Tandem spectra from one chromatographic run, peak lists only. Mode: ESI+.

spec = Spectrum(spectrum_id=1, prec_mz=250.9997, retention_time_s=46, mz_array=[63.037, 69.922, 83.060, 98.984, 104.046, 108.869, 111.111, 123.903, 174.992, 177.989, 187.109, 203.769, 203.854, 206.179, 219.204, 220.779, 228.897, 230.065, 249.080], intensity_array=[29, 23, 31, 786, 23, 23, 22, 26, 999, 27, 25, 166, 29, 25, 25, 25, 25, 24, 22])

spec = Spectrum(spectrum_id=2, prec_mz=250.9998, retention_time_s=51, mz_array=[57.069, 60.049, 73.044, 98.984, 104.015, 104.074, 104.898, 125.013, 129.059, 133.038, 134.073, 174.992, 187.961, 193.235, 203.769, 203.853, 214.984, 222.012], intensity_array=[22, 23, 21, 694, 23, 21, 25, 24, 22, 23, 23, 999, 24, 24, 157, 33, 28, 24])

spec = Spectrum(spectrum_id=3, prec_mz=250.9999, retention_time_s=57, mz_array=[59.045, 63.058, 78.993, 83.061, 97.958, 98.984, 153.981, 157.938, 169.074, 174.992, 197.866, 200.868, 203.772, 208.760, 214.168], intensity_array=[21, 27, 22, 43, 21, 638, 23, 25, 23, 999, 28, 33, 148, 21, 25])

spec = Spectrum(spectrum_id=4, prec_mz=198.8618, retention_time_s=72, mz_array=[80.948, 82.945], intensity_array=[534, 999])

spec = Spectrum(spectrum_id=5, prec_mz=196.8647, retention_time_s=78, mz_array=[51.008, 56.050, 60.976, 66.892, 75.900, 80.948, 82.945, 84.037, 85.052, 87.906, 88.099, 90.021, 95.976, 96.000, 108.908, 113.075, 119.095, 141.984, 158.967, 166.108, 183.975], intensity_array=[32, 25, 23, 26, 24, 719, 999, 29, 29, 29, 23, 27, 25, 25, 24, 26, 24, 24, 23, 28, 24])

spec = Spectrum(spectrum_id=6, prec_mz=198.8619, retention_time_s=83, mz_array=[57.958, 74.109, 79.008, 80.938, 80.948, 82.945, 90.907, 98.095, 111.020, 158.163, 163.801, 169.137, 169.141, 174.931], intensity_array=[33, 30, 32, 44, 106, 999, 30, 26, 35, 31, 29, 29, 25, 32])

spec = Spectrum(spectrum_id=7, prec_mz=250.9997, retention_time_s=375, mz_array=[55.965, 58.891, 65.929, 71.043, 72.908, 75.016, 76.002, 96.875, 98.984, 108.070, 110.936, 145.946, 174.992, 184.781, 192.133, 200.847, 215.780], intensity_array=[26, 24, 24, 26, 23, 23, 27, 25, 663, 25, 26, 22, 999, 27, 25, 37, 24])

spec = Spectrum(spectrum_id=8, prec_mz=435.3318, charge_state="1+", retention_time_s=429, mz_array=[182.155, 209.165, 210.149, 226.192, 227.195, 228.160, 309.253, 321.266, 322.249, 335.244, 336.228, 337.232, 339.275, 391.284, 417.323, 418.327], intensity_array=[23, 380, 184, 606, 27, 52, 24, 42, 460, 59, 999, 68, 26, 76, 357, 32])

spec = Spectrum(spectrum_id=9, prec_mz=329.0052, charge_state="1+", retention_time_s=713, mz_array=[98.984, 174.992, 176.989, 195.123, 200.835, 251.000, 252.004, 252.997], intensity_array=[126, 275, 139, 38, 27, 518, 110, 999])

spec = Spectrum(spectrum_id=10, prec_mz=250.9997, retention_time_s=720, mz_array=[67.040, 97.920, 98.984, 164.886, 168.969, 174.992, 175.092, 178.810, 192.046, 200.832], intensity_array=[36, 41, 719, 34, 36, 999, 39, 38, 41, 61])

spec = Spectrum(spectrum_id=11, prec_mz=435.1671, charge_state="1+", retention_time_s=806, mz_array=[267.059, 290.075, 294.106, 308.031, 390.109, 391.113, 391.284], intensity_array=[258, 48, 112, 109, 999, 118, 26])

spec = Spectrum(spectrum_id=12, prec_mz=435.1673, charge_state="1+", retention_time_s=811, mz_array=[267.059, 290.075, 294.106, 308.032, 390.110, 391.113, 391.284], intensity_array=[258, 57, 118, 115, 999, 123, 26])

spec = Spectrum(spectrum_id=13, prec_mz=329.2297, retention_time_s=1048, mz_array=[98.984, 106.023, 126.850, 174.992, 176.989, 200.825, 251.000, 252.003, 252.205, 252.997, 270.179, 302.723, 311.221], intensity_array=[113, 21, 20, 377, 134, 25, 568, 104, 28, 999, 23, 20, 20])

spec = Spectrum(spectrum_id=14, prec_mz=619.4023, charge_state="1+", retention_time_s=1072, mz_array=[173.980, 200.824, 220.235, 326.252, 333.834, 387.234, 389.434, 391.108, 391.284, 408.990, 412.806, 413.074, 445.278, 448.384, 469.760, 487.324, 503.320, 504.947, 510.085, 524.401, 545.367, 561.360, 563.375, 583.570, 604.523, 619.401], intensity_array=[19, 28, 21, 17, 20, 38, 26, 21, 104, 17, 19, 18, 26, 36, 22, 29, 47, 16, 19, 20, 33, 92, 26, 18, 19, 999])

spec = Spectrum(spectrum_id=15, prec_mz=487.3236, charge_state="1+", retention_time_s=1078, mz_array=[140.946, 179.893, 183.075, 203.758, 248.139, 257.000, 271.151, 288.328, 306.688, 338.057, 371.241, 387.234, 391.284, 416.015, 429.281, 430.284, 432.710, 443.099, 445.276, 446.280, 448.386, 472.986], intensity_array=[54, 50, 45, 78, 49, 54, 155, 61, 64, 52, 153, 192, 382, 57, 999, 185, 58, 59, 657, 96, 107, 72])

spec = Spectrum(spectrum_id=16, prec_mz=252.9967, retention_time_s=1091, mz_array=[98.984, 174.992, 175.995, 176.989], intensity_array=[999, 655, 58, 652])

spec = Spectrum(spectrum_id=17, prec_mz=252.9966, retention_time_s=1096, mz_array=[98.984, 174.992, 175.995, 176.989], intensity_array=[999, 742, 61, 695])

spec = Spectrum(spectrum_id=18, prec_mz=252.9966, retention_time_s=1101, mz_array=[72.080, 85.017, 92.083, 98.984, 139.839, 148.067, 155.134, 159.098, 174.992, 175.995, 176.989, 180.087, 196.019, 200.820, 218.876, 238.007], intensity_array=[22, 22, 22, 999, 22, 26, 24, 28, 651, 51, 644, 25, 22, 38, 22, 23])

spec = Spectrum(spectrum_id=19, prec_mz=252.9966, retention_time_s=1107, mz_array=[58.985, 59.975, 66.987, 80.993, 81.008, 81.097, 83.060, 95.896, 98.984, 101.077, 105.935, 106.963, 115.059, 120.862, 134.065, 142.054, 142.057, 174.992, 175.995, 176.989, 202.021, 203.822], intensity_array=[39, 29, 33, 41, 29, 39, 53, 37, 999, 41, 47, 35, 35, 35, 41, 35, 32, 761, 45, 709, 34, 50])

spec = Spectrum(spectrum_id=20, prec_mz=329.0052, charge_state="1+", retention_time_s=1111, mz_array=[98.984, 174.992, 175.996, 176.989, 251.000, 252.003, 252.997], intensity_array=[117, 311, 22, 140, 517, 91, 999])

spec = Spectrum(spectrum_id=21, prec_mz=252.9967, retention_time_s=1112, mz_array=[58.079, 59.994, 89.892, 93.993, 98.984, 104.967, 106.058, 119.847, 130.142, 174.992, 176.989, 190.812, 200.820, 211.910, 221.130, 230.034, 231.770], intensity_array=[41, 45, 44, 39, 999, 45, 40, 44, 55, 747, 647, 47, 60, 48, 47, 43, 45])

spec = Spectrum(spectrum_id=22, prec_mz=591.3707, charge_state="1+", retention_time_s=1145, mz_array=[391.284, 429.282, 487.323, 488.327, 545.365, 546.368], intensity_array=[70, 24, 150, 41, 999, 315])

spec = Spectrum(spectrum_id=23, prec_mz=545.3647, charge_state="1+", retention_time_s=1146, mz_array=[144.072, 148.102, 150.845, 183.815, 193.917, 200.818, 205.937, 279.225, 329.194, 373.728, 380.230, 389.464, 391.284, 407.389, 432.072, 445.277, 448.359, 460.884, 479.546, 483.863, 487.325, 488.329, 503.320, 504.324, 521.083, 538.169], intensity_array=[23, 24, 26, 21, 21, 35, 21, 23, 31, 28, 21, 33, 168, 24, 25, 47, 37, 21, 24, 24, 999, 253, 840, 205, 26, 30])

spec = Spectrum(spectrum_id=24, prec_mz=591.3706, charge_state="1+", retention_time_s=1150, mz_array=[391.284, 429.282, 487.324, 488.327, 545.365, 546.369], intensity_array=[63, 29, 160, 31, 999, 293])

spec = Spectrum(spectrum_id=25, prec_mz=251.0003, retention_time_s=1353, mz_array=[63.051, 98.984, 106.008, 174.992, 185.124, 195.908, 199.249, 200.811, 243.729, 245.804], intensity_array=[52, 729, 48, 999, 52, 47, 43, 66, 47, 49])

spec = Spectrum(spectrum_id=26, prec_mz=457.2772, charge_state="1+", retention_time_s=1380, mz_array=[146.991, 155.839, 213.870, 246.999, 247.764, 252.196, 255.223, 285.859, 301.786, 307.770, 312.816, 313.162, 314.165, 369.225, 370.230, 373.738, 389.421, 391.284, 400.375, 448.352], intensity_array=[42, 40, 45, 42, 44, 71, 47, 43, 40, 40, 41, 999, 135, 399, 85, 45, 69, 368, 48, 90])

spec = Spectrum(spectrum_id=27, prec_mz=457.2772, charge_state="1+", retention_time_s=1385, mz_array=[145.914, 200.814, 203.811, 209.973, 220.870, 232.792, 252.195, 279.993, 293.350, 295.879, 302.711, 309.771, 313.163, 314.165, 329.397, 360.904, 369.225, 389.397, 391.284, 392.330, 440.805, 448.345], intensity_array=[59, 67, 110, 65, 65, 76, 66, 66, 67, 58, 58, 74, 999, 91, 75, 57, 355, 81, 380, 72, 54, 122])

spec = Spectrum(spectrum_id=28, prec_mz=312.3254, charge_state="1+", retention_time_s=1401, mz_array=[96.116, 101.002, 102.091, 135.850, 148.047, 156.201, 175.819, 181.091, 196.849, 200.843, 228.924, 252.210, 254.016, 255.947, 298.920, 312.326], intensity_array=[69, 56, 178, 63, 80, 55, 79, 64, 62, 59, 66, 114, 67, 76, 68, 999])

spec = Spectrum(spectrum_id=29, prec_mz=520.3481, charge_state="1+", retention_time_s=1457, mz_array=[135.002, 138.107, 141.065, 142.830, 144.911, 190.071, 192.861, 198.189, 200.815, 203.813, 238.127, 243.860, 252.199, 282.118, 358.219, 376.086, 389.387, 425.918, 447.462, 448.354, 502.336, 503.339], intensity_array=[35, 35, 42, 37, 31, 519, 33, 34, 58, 41, 34, 38, 45, 189, 34, 34, 48, 31, 29, 69, 999, 251])

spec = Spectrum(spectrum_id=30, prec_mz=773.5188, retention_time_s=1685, mz_array=[203.112, 258.125, 266.059, 273.116, 305.076, 332.411, 383.465, 389.434, 391.284, 448.364, 448.408, 472.362, 490.373, 495.292, 496.295, 518.346, 519.292, 520.295, 570.841, 573.034, 582.862, 611.464, 645.645, 730.596, 755.510], intensity_array=[56, 59, 65, 69, 62, 66, 66, 90, 277, 123, 67, 274, 81, 999, 177, 519, 903, 186, 72, 69, 65, 110, 90, 204, 102])

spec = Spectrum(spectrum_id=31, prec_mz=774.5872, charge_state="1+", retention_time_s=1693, mz_array=[246.746, 272.703, 278.210, 284.078, 346.091, 389.444, 389.470, 391.283, 448.354, 472.362, 473.364, 490.376, 495.292, 496.295, 518.347, 519.292, 519.350, 520.294, 611.464, 624.553, 645.629, 665.549, 687.544, 730.595, 731.605, 737.494, 755.508, 756.509], intensity_array=[73, 68, 70, 66, 64, 102, 75, 311, 115, 319, 128, 120, 999, 258, 646, 982, 190, 300, 152, 67, 144, 65, 67, 245, 113, 75, 283, 102])

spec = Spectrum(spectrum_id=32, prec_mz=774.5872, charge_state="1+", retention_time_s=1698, mz_array=[203.810, 252.198, 263.316, 324.992, 329.400, 389.419, 391.282, 436.817, 448.351, 472.362, 494.706, 495.292, 496.294, 518.346, 519.292, 519.348, 520.294, 604.835, 611.466, 613.352, 615.546, 640.675, 667.744, 730.592, 731.593, 734.906, 755.505, 756.512], intensity_array=[74, 85, 58, 60, 82, 111, 231, 76, 88, 380, 64, 919, 275, 634, 999, 171, 344, 63, 96, 62, 70, 62, 64, 173, 125, 68, 138, 117])

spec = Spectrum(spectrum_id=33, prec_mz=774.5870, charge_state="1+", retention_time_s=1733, mz_array=[218.098, 252.203, 252.792, 259.322, 276.058, 329.408, 373.754, 381.808, 389.428, 391.284, 419.018, 448.360, 472.362, 473.366, 490.372, 494.993, 495.292, 496.295, 518.347, 519.292, 519.350, 520.295, 536.356, 611.466, 645.636, 676.029, 730.597, 731.600], intensity_array=[61, 81, 64, 56, 57, 76, 60, 61, 118, 182, 68, 80, 551, 101, 154, 66, 786, 184, 738, 999, 201, 274, 79, 81, 90, 59, 245, 137])

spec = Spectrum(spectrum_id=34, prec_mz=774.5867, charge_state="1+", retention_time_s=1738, mz_array=[203.813, 256.283, 326.812, 389.440, 391.283, 419.002, 448.347, 472.362, 473.007, 473.364, 490.373, 491.375, 495.292, 496.295, 518.346, 519.292, 519.349, 520.295, 536.357, 592.568, 607.648, 645.624, 653.755, 682.705, 697.982, 730.302, 730.596, 731.598], intensity_array=[66, 81, 76, 97, 215, 83, 117, 511, 69, 95, 132, 60, 999, 210, 885, 888, 202, 268, 107, 60, 59, 127, 73, 64, 63, 67, 312, 138])

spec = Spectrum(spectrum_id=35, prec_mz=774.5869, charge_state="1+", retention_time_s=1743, mz_array=[252.208, 389.414, 391.283, 426.294, 426.808, 448.375, 472.362, 473.079, 473.367, 490.375, 495.292, 496.295, 502.802, 518.346, 519.292, 519.349, 520.294, 521.304, 536.359, 548.879, 601.778, 623.638, 645.642, 677.691, 703.134, 730.033, 730.595, 731.600], intensity_array=[59, 73, 176, 60, 59, 88, 563, 63, 116, 185, 892, 179, 60, 934, 999, 240, 322, 77, 67, 68, 57, 61, 81, 65, 64, 74, 248, 172])

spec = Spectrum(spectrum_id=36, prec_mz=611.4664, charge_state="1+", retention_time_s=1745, mz_array=[174.795, 178.210, 179.139, 200.822, 200.838, 200.841, 224.752, 252.208, 259.204, 259.758, 328.831, 331.852, 335.258, 350.414, 389.387, 391.284, 429.339, 448.370, 501.408, 519.419, 520.421, 593.454, 594.459], intensity_array=[39, 45, 47, 58, 37, 38, 46, 69, 80, 45, 46, 53, 130, 56, 57, 213, 55, 97, 68, 353, 106, 999, 195])

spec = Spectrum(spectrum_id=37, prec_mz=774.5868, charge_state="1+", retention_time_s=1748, mz_array=[200.820, 203.820, 205.139, 262.093, 329.404, 372.702, 389.453, 391.285, 448.359, 472.362, 473.365, 483.495, 490.374, 495.291, 496.296, 518.346, 519.294, 519.349, 520.293, 536.353, 593.230, 597.442, 630.206, 645.635, 678.144, 729.052, 730.597, 731.599], intensity_array=[82, 103, 64, 68, 84, 67, 118, 286, 152, 676, 149, 66, 239, 151, 260, 999, 116, 355, 264, 110, 67, 70, 72, 154, 63, 73, 293, 173])

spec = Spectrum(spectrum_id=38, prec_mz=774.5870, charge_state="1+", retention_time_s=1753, mz_array=[200.822, 252.206, 292.191, 389.427, 391.282, 443.199, 448.255, 448.364, 472.362, 472.996, 473.366, 490.373, 495.294, 496.294, 511.784, 518.346, 519.291, 519.349, 520.294, 536.359, 636.192, 637.831, 645.644, 690.353, 730.596, 731.596], intensity_array=[75, 88, 55, 74, 182, 58, 82, 103, 659, 71, 118, 239, 139, 211, 56, 999, 125, 326, 235, 112, 61, 60, 93, 53, 292, 129])

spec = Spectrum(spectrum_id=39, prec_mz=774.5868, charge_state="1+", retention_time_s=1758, mz_array=[200.821, 203.827, 285.287, 326.781, 384.428, 391.283, 435.203, 448.359, 472.362, 473.013, 473.364, 490.374, 495.292, 496.297, 518.347, 519.292, 519.350, 520.295, 529.085, 536.357, 545.063, 570.761, 645.636, 654.091, 730.595, 731.595, 748.822, 760.911], intensity_array=[77, 80, 56, 61, 71, 230, 59, 63, 737, 67, 200, 193, 654, 231, 999, 626, 346, 190, 63, 135, 74, 75, 114, 71, 386, 151, 63, 61])

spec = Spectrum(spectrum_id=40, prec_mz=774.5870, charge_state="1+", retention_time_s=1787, mz_array=[200.823, 233.010, 293.023, 378.036, 389.437, 389.448, 391.284, 438.873, 448.343, 448.370, 472.362, 473.366, 477.121, 490.374, 495.292, 496.297, 518.346, 519.292, 519.349, 520.296, 521.317, 536.357, 645.653, 652.593, 700.588, 730.596, 731.096, 731.597], intensity_array=[69, 49, 43, 55, 50, 48, 117, 42, 44, 98, 621, 161, 46, 214, 518, 118, 999, 459, 196, 115, 55, 119, 96, 50, 64, 363, 59, 181])

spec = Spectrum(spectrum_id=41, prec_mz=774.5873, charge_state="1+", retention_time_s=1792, mz_array=[200.824, 203.824, 252.204, 256.240, 270.791, 302.734, 329.409, 381.826, 389.432, 391.284, 419.012, 422.295, 448.363, 472.362, 473.366, 490.373, 495.292, 496.297, 518.346, 519.291, 519.350, 520.296, 536.357, 645.639, 730.594, 730.738, 731.597, 756.501], intensity_array=[52, 52, 52, 44, 41, 50, 67, 42, 50, 80, 44, 42, 88, 547, 108, 151, 382, 72, 999, 439, 272, 111, 126, 67, 314, 42, 150, 48])

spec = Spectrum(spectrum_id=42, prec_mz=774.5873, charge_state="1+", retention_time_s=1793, mz_array=[200.822, 252.203, 256.209, 293.362, 329.409, 391.284, 418.967, 448.359, 472.362, 473.364, 490.372, 491.377, 495.292, 496.296, 518.346, 519.292, 519.349, 520.293, 521.309, 536.356, 538.139, 582.558, 624.173, 645.637, 694.742, 730.596, 731.599, 734.178], intensity_array=[49, 55, 52, 47, 57, 117, 48, 83, 635, 150, 210, 56, 296, 81, 999, 299, 291, 119, 78, 121, 58, 42, 43, 80, 42, 289, 188, 42])

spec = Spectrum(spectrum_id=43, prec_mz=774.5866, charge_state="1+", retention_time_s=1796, mz_array=[200.824, 203.824, 248.940, 252.206, 284.880, 389.438, 389.467, 391.283, 448.367, 472.362, 473.365, 490.373, 493.806, 495.291, 496.298, 518.346, 519.291, 519.350, 520.296, 536.359, 581.256, 588.382, 593.621, 602.710, 649.318, 730.596, 731.596, 747.633], intensity_array=[48, 45, 47, 47, 41, 47, 57, 100, 88, 674, 160, 208, 40, 431, 87, 999, 418, 248, 150, 112, 41, 45, 42, 42, 42, 383, 127, 45])

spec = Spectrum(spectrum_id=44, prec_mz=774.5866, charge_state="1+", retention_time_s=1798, mz_array=[200.822, 256.292, 336.308, 389.419, 391.282, 407.028, 413.335, 418.047, 448.377, 448.519, 472.362, 472.990, 473.366, 490.374, 495.292, 496.294, 518.346, 519.291, 519.349, 520.295, 521.306, 536.357, 539.607, 549.691, 652.680, 729.426, 730.594, 731.595], intensity_array=[47, 48, 35, 45, 115, 37, 35, 34, 73, 36, 671, 48, 158, 194, 286, 78, 999, 296, 258, 121, 59, 106, 37, 36, 45, 40, 313, 150])

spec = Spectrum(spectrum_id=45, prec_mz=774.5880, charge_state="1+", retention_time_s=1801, mz_array=[200.823, 203.827, 264.049, 353.242, 389.424, 391.283, 446.660, 448.370, 472.362, 473.364, 490.372, 491.377, 495.292, 496.296, 518.346, 519.291, 519.349, 520.297, 536.357, 537.363, 645.647, 655.308, 673.723, 729.604, 730.596, 731.597, 739.040, 765.280], intensity_array=[49, 39, 36, 42, 52, 70, 39, 60, 673, 188, 218, 53, 277, 96, 999, 369, 277, 104, 148, 47, 83, 42, 36, 51, 353, 175, 45, 38])

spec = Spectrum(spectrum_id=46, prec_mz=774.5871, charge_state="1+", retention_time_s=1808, mz_array=[200.822, 252.197, 299.012, 335.415, 337.894, 391.283, 448.362, 466.920, 472.362, 472.990, 473.365, 490.373, 491.377, 491.526, 495.291, 496.297, 518.346, 519.286, 519.349, 520.293, 520.355, 536.357, 543.147, 645.643, 716.483, 730.596, 731.601, 761.835], intensity_array=[53, 42, 45, 42, 39, 117, 67, 39, 693, 47, 197, 192, 95, 40, 49, 78, 999, 45, 366, 85, 57, 154, 40, 68, 48, 325, 199, 49])

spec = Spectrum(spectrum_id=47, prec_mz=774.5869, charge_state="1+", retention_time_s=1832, mz_array=[250.177, 264.807, 302.942, 312.849, 334.698, 380.737, 389.434, 391.283, 448.360, 472.362, 472.989, 473.366, 490.372, 495.292, 518.346, 519.291, 519.349, 520.294, 536.357, 601.617, 645.638, 672.253, 700.587, 729.659, 730.595, 731.599, 749.226, 764.195], intensity_array=[30, 26, 28, 25, 27, 26, 55, 65, 35, 643, 47, 147, 172, 160, 999, 162, 236, 34, 111, 28, 45, 35, 43, 35, 326, 132, 26, 28])

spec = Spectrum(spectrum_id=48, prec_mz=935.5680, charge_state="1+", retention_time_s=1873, mz_array=[405.136, 495.292, 519.291, 655.328, 656.331, 657.343, 658.347, 681.343, 682.347, 683.359, 773.515, 774.519], intensity_array=[21, 73, 29, 169, 44, 999, 272, 406, 123, 74, 126, 57])

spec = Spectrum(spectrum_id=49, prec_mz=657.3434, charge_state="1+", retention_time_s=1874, mz_array=[200.826, 347.094, 389.439, 391.284, 405.136, 448.350, 494.280, 495.291, 496.295, 645.626], intensity_array=[23, 71, 22, 21, 131, 22, 39, 999, 191, 22])

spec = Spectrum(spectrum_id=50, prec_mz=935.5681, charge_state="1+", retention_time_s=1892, mz_array=[495.292, 519.292, 655.328, 656.330, 657.343, 658.347, 681.343, 682.347, 683.358, 773.514, 774.517], intensity_array=[75, 35, 72, 24, 999, 262, 414, 123, 31, 123, 51])

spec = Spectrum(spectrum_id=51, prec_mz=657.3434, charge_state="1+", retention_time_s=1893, mz_array=[347.094, 405.136, 448.350, 495.291, 496.295], intensity_array=[86, 137, 21, 999, 169])

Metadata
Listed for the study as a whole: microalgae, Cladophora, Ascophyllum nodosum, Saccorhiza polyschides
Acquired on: LTQ Orbitrap
Extract: ethyl acetate
Material: microalgal culture extract
Strain: CCAP 927-19
Project: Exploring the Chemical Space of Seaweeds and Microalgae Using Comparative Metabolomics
